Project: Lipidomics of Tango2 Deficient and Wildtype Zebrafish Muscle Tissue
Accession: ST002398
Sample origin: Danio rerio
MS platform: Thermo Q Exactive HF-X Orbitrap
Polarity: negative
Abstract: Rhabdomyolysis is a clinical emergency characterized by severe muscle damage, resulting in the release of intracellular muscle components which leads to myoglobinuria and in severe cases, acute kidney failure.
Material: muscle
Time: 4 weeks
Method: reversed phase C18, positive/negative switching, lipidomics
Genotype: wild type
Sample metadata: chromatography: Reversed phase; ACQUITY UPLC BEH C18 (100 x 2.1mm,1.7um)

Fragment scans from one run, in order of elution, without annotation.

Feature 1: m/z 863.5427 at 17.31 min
strong (>30%): 60.943 701.495 213.015 60.946 86.871

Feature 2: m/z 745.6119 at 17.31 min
strong (>30%): 702.233 60.944 281.249 358.324 535.004 62.062 313.921 573.016

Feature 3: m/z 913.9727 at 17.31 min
strong (>30%): 913.967 702.214 657.120 301.109 82.930 138.953 201.060
medium (5-30%): 117.924 106.947

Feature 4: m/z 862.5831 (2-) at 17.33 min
strong (>30%): 217.503 213.014 60.651
medium (5-30%): 301.698 436.451 395.593 282.715 685.977 73.361 61.253 205.687 80.998

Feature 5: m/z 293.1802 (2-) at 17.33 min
strong (>30%): 293.180 96.959
weak (<5%): 218.999 272.995 252.989 92.995 242.986 193.159 264.989 233.002 131.221 178.993 187.429 262.783 157.908 109.308 55.166 68.995 50.301

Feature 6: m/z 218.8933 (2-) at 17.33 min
strong (>30%): 160.842 174.990 198.999 198.983 178.993
medium (5-30%): 158.892 170.987 190.992 129.866 142.898 175.038 132.990 60.593 201.833 130.888 143.898 154.992 159.893 157.884 135.025 179.009 202.886 140.995 128.346 72.942 65.169 114.500 187.889 186.886 50.114 61.987 78.864 119.046

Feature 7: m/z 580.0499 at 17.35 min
strong (>30%): 580.050
medium (5-30%): 367.035
weak (<5%): 560.042 559.038 491.045 322.943 322.190 85.107

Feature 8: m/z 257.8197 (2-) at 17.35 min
strong (>30%): 221.842 219.845
medium (5-30%): 215.965
weak (<5%): 257.820

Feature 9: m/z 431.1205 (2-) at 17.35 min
strong (>30%): 231.075 199.037 173.058
medium (5-30%): 411.003 431.121 390.994 60.943 60.946 171.056 231.011
weak (<5%): 192.068 121.093 285.394 57.009 97.232 95.814 75.522 74.534 59.148 82.148 128.037 66.959

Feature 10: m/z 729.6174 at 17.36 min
strong (>30%): 60.939 701.687 445.696 238.023 384.367 371.286 266.063 266.100

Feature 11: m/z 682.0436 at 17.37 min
strong (>30%): 453.034 682.044 213.015
medium (5-30%): 143.011 218.965 650.050 239.011
weak (<5%): 92.995 609.125 328.991 67.037 121.128 194.855

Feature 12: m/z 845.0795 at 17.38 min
strong (>30%): 845.070 702.227 60.944 60.940 630.081 822.953 235.836 239.113 238.978

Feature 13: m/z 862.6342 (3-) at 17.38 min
strong (>30%): 301.714 709.173 435.020 709.293

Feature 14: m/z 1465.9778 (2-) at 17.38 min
strong (>30%): 709.404 709.272 171.439 339.251 199.404

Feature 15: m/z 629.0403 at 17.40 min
strong (>30%): 629.039
weak (<5%): 609.032 154.166 416.023 299.049 244.236

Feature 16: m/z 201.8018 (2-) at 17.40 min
strong (>30%): 164.836 201.802 159.893 166.833
weak (<5%): 219.845 141.868 158.892 160.892

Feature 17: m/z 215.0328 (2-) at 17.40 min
strong (>30%): 125.872 182.860 194.988
medium (5-30%): 157.863 166.992 219.095 128.995 159.042 126.880 195.007 60.590 197.119 116.995 153.128
weak (<5%): 170.870 170.946 99.925 164.996 171.102 84.547 99.112 119.163 138.429 92.054

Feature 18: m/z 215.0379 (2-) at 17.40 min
strong (>30%): 125.872 194.988 182.859
medium (5-30%): 157.863 166.993 126.880 159.043 128.995 195.007 153.128 122.893 219.082 116.995 197.119 219.116
weak (<5%): 175.000 171.103 164.996 165.601 85.618 60.947 119.511 78.686 91.443 60.586

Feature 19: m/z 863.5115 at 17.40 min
strong (>30%): 60.942 701.984 213.016 529.881 533.838 676.581

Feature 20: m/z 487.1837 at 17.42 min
strong (>30%): 259.107 73.040 487.184
medium (5-30%): 173.058 60.945 85.040
weak (<5%): 160.842 366.991 426.984 466.995 217.820 258.286 250.877 162.839 302.127

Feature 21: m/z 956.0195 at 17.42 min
strong (>30%): 219.084 956.013
medium (5-30%): 301.696 413.019 577.732 937.276 329.360 152.098 581.313 882.260 189.958 214.905

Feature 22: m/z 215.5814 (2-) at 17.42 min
strong (>30%): 125.872
medium (5-30%): 157.863 194.987 126.880 182.860 166.993 219.077
weak (<5%): 170.871 153.128 122.893 116.995 195.005 128.996

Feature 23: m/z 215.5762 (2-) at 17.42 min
strong (>30%): 125.872
medium (5-30%): 157.863 194.987 182.858 126.880 166.992
weak (<5%): 170.870 60.855 128.995 195.007 159.042 116.995 122.894

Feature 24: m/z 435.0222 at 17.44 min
strong (>30%): 435.023
weak (<5%): 347.013 415.017 327.004 218.046 395.007 367.019 374.990 218.020 306.998

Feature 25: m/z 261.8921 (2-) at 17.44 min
strong (>30%): 219.845 160.842 261.893 246.869
medium (5-30%): 223.839 228.903 242.919 153.868 243.809 225.798 210.892 99.925 219.079 224.909 220.854 202.888 184.876
weak (<5%): 162.838 60.591 225.837 201.835 166.867

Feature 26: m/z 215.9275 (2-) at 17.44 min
strong (>30%): 125.872
medium (5-30%): 157.862 126.880
weak (<5%): 219.085 172.992 170.871 156.894 155.886 99.925 60.590

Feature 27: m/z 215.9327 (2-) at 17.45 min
strong (>30%): 125.872 157.862
medium (5-30%): 126.880
weak (<5%): 60.943 172.993 170.870 127.870 156.894 61.987 140.900 201.868 122.894

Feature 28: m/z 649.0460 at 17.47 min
strong (>30%): 649.046
medium (5-30%): 435.023
weak (<5%): 629.043 580.049 367.020 60.944 347.011 521.020 213.014 539.025 177.176 387.026 66.991

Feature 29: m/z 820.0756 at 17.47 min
strong (>30%): 215.764 820.079
medium (5-30%): 199.895 751.186 320.688 99.974 375.094

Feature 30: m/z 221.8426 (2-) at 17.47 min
strong (>30%): 221.843
medium (5-30%): 162.839
weak (<5%): 176.837 218.149 203.832 161.893 121.028 118.899 154.993 204.883 145.899 160.885 99.925 184.876 176.905 200.997 127.869 147.901 60.620 100.933 186.873 162.893 115.504 177.914
